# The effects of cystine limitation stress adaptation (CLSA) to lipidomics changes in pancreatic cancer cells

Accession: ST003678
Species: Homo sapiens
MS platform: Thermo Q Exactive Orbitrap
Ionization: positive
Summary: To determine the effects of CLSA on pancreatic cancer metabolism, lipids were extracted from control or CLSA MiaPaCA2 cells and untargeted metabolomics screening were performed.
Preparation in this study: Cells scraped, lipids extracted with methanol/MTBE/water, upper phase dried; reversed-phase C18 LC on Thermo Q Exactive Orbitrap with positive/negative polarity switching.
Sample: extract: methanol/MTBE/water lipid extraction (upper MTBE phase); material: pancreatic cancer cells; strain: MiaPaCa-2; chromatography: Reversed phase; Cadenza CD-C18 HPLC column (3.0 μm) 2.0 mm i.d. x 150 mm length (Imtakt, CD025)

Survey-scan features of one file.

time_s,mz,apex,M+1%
779,292.1391,3.3e5,-
781,163.1329,3.8e5,-
781,394.2072,3.3e5,-
784,364.2693,9.7e5,-
784,480.3171,7.7e5,-
784,379.2520,5.5e5,-
784,592.3695,5.1e5,-
784,472.4362,4.9e5,-
784,141.0910,4.9e5,-
784,196.1697,4.1e5,-
784,538.3229,4.1e5,-
784,400.3060,4.0e5,-
784,500.4676,3.8e5,-
784,530.3326,3.3e5,-
786,464.3226,1.4e6,35
786,218.1387,6.1e5,-
786,378.2851,4.5e5,-
786,164.1435,3.8e5,-
786,416.3735,3.6e5,-
788,418.3680,1.8e6,-
788,356.2430,1.1e6,25
788,502.4618,7.2e5,-
790,288.2169,2.1e6,-
790,534.3639,6.6e5,-
790,305.2153,4.8e5,-
790,521.3517,4.3e5,-
790,292.2119,3.9e5,-
790,442.3164,3.4e5,-
793,420.2960,1.8e6,-
793,463.3097,1.3e6,-
793,407.2835,9.7e5,-
793,490.3378,7.3e5,-
793,277.1798,6.1e5,-
793,197.1173,3.9e5,-
793,560.3792,3.2e5,-
795,371.3996,4.6e6,-
795,385.4152,3.0e6,-
795,764.5436,2.9e6,46
795,790.5592,2.0e6,-
795,400.2694,1.2e6,-
795,562.3587,6.1e5,-
795,477.3255,5.5e5,-
795,339.1413,4.8e5,-
795,550.3224,4.5e5,-
795,792.5643,4.0e5,-
795,423.2784,4.0e5,-
795,193.1433,3.6e5,-
798,748.5486,2.9e6,53
798,167.1543,1.1e6,-
798,506.3329,9.3e5,-
798,458.3113,7.4e5,-
798,534.3276,6.3e5,-
798,320.2432,5.5e5,-
798,347.2621,5.1e5,-
798,479.3043,5.1e5,-
798,178.1591,4.5e5,-
798,289.2204,4.3e5,-
798,648.3952,4.1e5,-
798,190.1074,3.4e5,-
798,502.3012,3.3e5,-
798,380.2793,3.3e5,-
801,434.3116,5.6e5,-
801,578.3898,4.3e5,-
801,351.2570,4.0e5,-
801,437.2939,3.9e5,-
804,408.2960,7.1e5,-
804,258.2065,3.2e5,-
806,368.4251,2.5e6,30
806,550.3586,6.5e5,-
806,290.2326,4.8e5,-
806,516.3534,4.2e5,-
806,188.1645,3.4e5,-
809,227.2482,5.4e5,-
809,243.1227,3.7e5,-
809,508.2756,3.5e5,-
809,241.2638,3.4e5,-
809,442.2800,3.3e5,-
811,764.5437,3.0e6,-
811,791.5623,1.0e6,-
811,492.2805,6.4e5,-
811,180.1383,5.9e5,-
811,245.1383,3.2e5,-
814,433.3313,4.3e6,30
814,436.2543,1.7e6,22
814,339.1415,1.2e6,-
814,375.2122,1.1e6,-
814,213.2326,1.1e6,-
814,413.1783,1.1e6,-
814,397.1833,1.0e6,-
814,230.2115,9.1e5,-
814,217.1071,9.0e5,-
814,838.5580,8.4e5,24
814,441.2095,7.7e5,-
814,466.2647,7.2e5,-
814,295.1152,6.7e5,-
814,746.5323,6.6e5,-
814,471.2203,6.5e5,-
814,283.1153,6.5e5,-
814,341.1571,5.9e5,-
814,331.1862,5.6e5,-
814,449.2493,5.4e5,-
814,383.1676,5.4e5,-
814,772.5488,5.0e5,-
814,482.2600,4.8e5,-
814,457.2046,4.7e5,-
814,269.0995,4.4e5,-
814,366.2122,3.9e5,-
818,396.3949,4.8e6,-
818,816.5744,1.2e6,-
820,425.4466,5.2e6,-
820,411.4309,3.9e6,28
820,612.1632,1.2e6,-
820,226.2278,4.1e5,-
820,142.1591,4.1e5,-
820,256.1543,4.0e5,-
820,194.1177,3.8e5,-
820,451.3608,3.5e5,-
820,568.3329,3.5e5,-
823,774.5644,1.1e6,48
823,270.2064,3.9e5,-
825,416.2643,9.6e5,-
825,388.2330,7.0e5,-
825,817.5779,5.5e5,-
825,199.2170,5.0e5,-
825,864.5736,4.3e5,-
825,402.3578,3.9e5,-
825,536.3072,3.5e5,-
825,458.2751,3.5e5,-
825,378.2851,3.4e5,-
825,610.3797,3.3e5,-
825,406.3166,3.3e5,-
828,488.3948,5.9e5,-
828,493.3204,4.5e5,-
828,580.3690,3.4e5,-
831,314.2689,3.7e5,-
834,154.1591,4.1e5,-
834,262.2013,3.4e5,-
839,490.3012,7.7e5,-
839,502.3377,7.6e5,-
839,195.1857,4.6e5,-
839,331.2309,3.9e5,-
842,441.4780,4.5e6,-
842,427.4622,2.3e6,-
842,399.4312,1.5e6,-
842,413.4466,1.2e6,-
842,606.4494,8.4e5,-
842,433.2992,7.8e5,-
844,762.5283,4.8e6,41
844,814.5591,6.4e5,-
844,532.3481,6.3e5,-
844,840.5740,6.0e5,64
844,314.1962,5.9e5,-
844,306.2275,5.3e5,-
844,188.2283,4.3e5,-
847,386.2901,6.7e5,-
849,462.3062,4.3e6,-
849,460.2907,1.0e6,-
849,322.2223,9.9e5,-
849,314.2325,8.5e5,-
849,394.2801,3.9e5,-
851,488.3220,6.6e5,-
851,428.3008,5.3e5,-
851,736.5478,4.8e5,-
851,332.2796,3.3e5,-
853,380.2644,5.6e5,-
853,578.3536,4.2e5,-
853,333.2102,3.3e5,-
856,722.5333,2.7e6,28
856,762.5638,2.2e6,55
856,478.2648,4.1e5,-
856,564.3383,4.1e5,-
858,474.3064,9.9e5,15
858,237.1697,4.1e5,-
858,486.3426,3.6e5,-
858,154.1420,3.3e5,-
860,792.5748,3.4e6,43
860,818.5907,2.3e6,50
860,564.4021,1.1e6,-
860,469.3290,5.1e5,-
860,479.3044,3.6e5,-
864,534.4520,3.7e6,-
864,506.4206,3.4e6,-
864,748.5483,1.3e6,-
864,302.2325,1.3e6,-
864,480.4048,7.1e5,-
864,505.4002,6.7e5,31
864,564.4988,5.2e5,-
864,377.2724,5.0e5,-
864,152.1071,3.3e5,-
866,393.2676,6.1e5,-
866,546.3635,3.6e5,-
866,193.1433,3.3e5,-
869,450.3066,9.1e5,-
869,594.3848,5.0e5,-
869,802.5944,4.8e5,-
869,466.3012,4.2e5,-
869,610.3793,4.1e5,-
869,299.1488,3.6e5,-
869,352.2330,3.3e5,-
872,568.4574,3.8e6,36
872,549.4709,3.3e6,26
872,346.2587,2.0e6,-
872,507.4241,1.3e6,21
872,750.5636,1.2e6,59
872,504.3535,9.4e5,37
872,776.5786,8.3e5,-
872,493.3203,4.9e5,-
872,538.3222,3.5e5,-
872,360.3109,3.2e5,-
873,535.4554,1.4e6,-
873,650.4755,1.1e6,-
873,280.1625,3.9e5,-
876,824.5786,4.6e5,-
876,477.3254,4.5e5,-
878,673.5278,2.1e6,-
878,800.5795,8.2e5,-
881,676.4907,1.2e6,38
881,474.2702,3.5e5,-
881,438.3063,3.4e5,-
881,201.1122,3.3e5,-
884,764.5434,3.8e6,42
884,480.4049,8.9e5,-
884,328.2482,7.9e5,-
884,774.5639,7.9e5,-
884,798.5631,7.8e5,-
884,564.4990,7.0e5,-
884,141.1386,6.4e5,-
884,421.2991,4.8e5,-
884,345.2465,4.4e5,-
884,248.1856,4.2e5,-
884,472.3271,3.9e5,-
884,264.1441,3.6e5,-
884,393.2316,3.5e5,-
886,852.5535,1.6e6,-
886,216.1594,6.4e5,-
886,168.1384,6.1e5,-
886,202.1802,5.7e5,-
886,364.2568,5.3e5,-
886,406.3163,3.7e5,-
886,327.1413,3.3e5,-
889,790.5591,1.7e6,50
889,226.9515,4.3e5,-
889,192.1747,3.5e5,-
892,239.1277,3.6e5,-
895,702.5070,9.8e5,-
895,518.3326,7.4e5,22
895,240.2322,6.6e5,-
895,167.1067,3.7e5,-
897,528.4989,3.5e6,-
897,444.4050,2.5e6,-
897,419.2836,1.4e6,-
897,348.2743,7.2e5,-
897,472.4362,5.1e5,-
897,840.5726,4.3e5,-
900,818.5906,3.1e6,46
900,332.2430,2.0e6,-
900,389.2728,6.8e5,-
900,814.5583,5.7e5,-
900,334.2588,5.2e5,-
900,826.5943,4.5e5,-
900,271.1539,4.5e5,-
900,516.3534,3.8e5,-
900,372.3108,3.7e5,-
900,440.4657,3.2e5,-
903,379.2521,5.2e5,-
903,422.3261,4.1e5,-
907,527.5149,3.9e6,39
907,506.4206,3.2e6,-
907,750.5643,2.7e6,-
907,426.3940,2.4e6,-
907,448.3502,1.8e6,-
907,535.4553,1.4e6,-
907,592.4702,1.2e6,-
907,188.1646,3.5e5,-
910,562.4831,8.9e5,37
910,748.5490,7.1e5,-
912,802.5943,8.2e5,-
915,348.2380,2.7e6,-
915,793.5783,2.6e6,-
915,376.2694,2.3e6,-
915,344.2431,2.2e6,-
915,774.5642,1.5e6,42
915,336.2380,1.1e6,-
915,798.5622,1.0e6,46
915,403.2886,6.9e5,-
915,230.1751,6.7e5,-
915,534.3638,5.7e5,-
915,461.3627,5.5e5,-
915,801.5826,5.4e5,-
915,289.2203,5.1e5,-
915,516.3172,4.2e5,-
915,824.5787,4.2e5,-
915,546.3639,3.9e5,-
915,420.2226,3.4e5,-
918,406.2800,4.1e6,-
918,828.5538,2.7e6,54
918,776.5447,7.3e5,61
918,448.2550,7.2e5,-
918,421.2631,5.5e5,-
918,170.1904,4.0e5,-
918,536.3071,3.6e5,-
918,332.2794,3.4e5,-
918,488.3584,3.4e5,-
920,504.3170,8.7e5,-
920,500.4672,6.7e5,-
920,414.2850,6.3e5,-
920,185.2013,4.6e5,-
920,454.2651,3.4e5,-
920,235.2381,3.3e5,-
920,608.3640,3.3e5,-
923,198.1853,3.5e6,-
923,752.5224,1.8e6,52
923,349.2414,5.1e5,-
923,286.2378,3.6e5,-
927,158.1904,5.1e6,-
927,184.1697,3.1e6,-
927,854.5690,1.3e6,49
927,566.4550,1.1e6,-
927,464.2857,9.4e5,-
927,800.5799,8.8e5,-
927,405.2681,8.6e5,-
927,272.2220,6.5e5,-
927,290.2326,5.0e5,-
927,465.3254,4.6e5,-
927,388.3422,4.3e5,-
929,448.2906,2.9e6,-
929,393.3385,1.2e6,-
929,142.1227,1.1e6,-
929,366.2487,6.5e5,-
929,494.3328,6.1e5,-
929,316.2846,5.4e5,-
929,576.3742,5.3e5,-
929,450.2339,4.9e5,-
929,537.3465,4.9e5,-
932,661.5278,1.5e6,-
932,734.5333,1.4e6,-
932,374.2901,1.2e6,-
932,216.1958,7.8e5,-
932,199.1887,7.1e5,-
932,562.3959,5.8e5,-
932,438.2700,5.6e5,-
932,359.2622,4.0e5,-
932,378.3001,3.9e5,-
934,153.1387,2.9e6,-
934,323.1894,5.6e5,-
934,181.1699,5.6e5,-
934,227.2482,5.4e5,-
934,814.5590,4.3e5,-
934,375.2126,4.2e5,-
934,258.2429,3.4e5,-
934,337.2050,3.3e5,-
937,697.3655,3.6e6,-
937,669.3343,1.3e6,-
937,194.1540,8.5e5,-
937,286.1649,4.4e5,-
937,333.2101,3.2e5,-
941,728.5224,5.0e6,49
941,600.5194,1.1e6,-
941,184.2061,4.5e5,-
941,199.2170,4.1e5,-
941,143.1543,4.0e5,-
941,158.1540,3.8e5,-
941,472.2906,3.3e5,-
941,179.1067,3.3e5,-
944,690.5062,5.8e5,-
944,687.5435,5.6e5,-
944,521.3523,4.8e5,-
944,379.2520,4.4e5,-
944,186.1125,3.6e5,-
944,213.2042,3.4e5,-
946,712.5273,1.5e6,-
946,874.5435,8.6e5,-
946,330.1910,5.7e5,-
946,377.2724,4.4e5,-
946,314.2689,4.0e5,-
946,532.3125,3.7e5,-
946,338.2173,3.3e5,-
949,156.1384,1.4e6,-
949,830.5678,5.1e5,-
952,492.3169,1.7e6,-
952,736.4910,1.2e6,-
952,662.5114,7.2e5,-
952,788.6156,4.3e5,-
952,152.1070,3.6e5,-
952,691.5097,3.5e5,-
954,719.5696,6.0e5,-
954,711.4467,4.1e5,-
954,578.3537,3.9e5,-
954,800.5196,3.8e5,-
954,229.1435,3.4e5,-
954,291.1633,3.3e5,-
957,366.3730,7.6e5,-
957,800.5798,4.8e5,-
957,538.3591,4.0e5,-
957,524.3068,3.9e5,-
957,444.3322,3.7e5,-
957,292.2118,3.7e5,-
961,700.4910,1.1e6,44
961,778.5943,9.4e5,-
961,396.2232,5.2e5,-
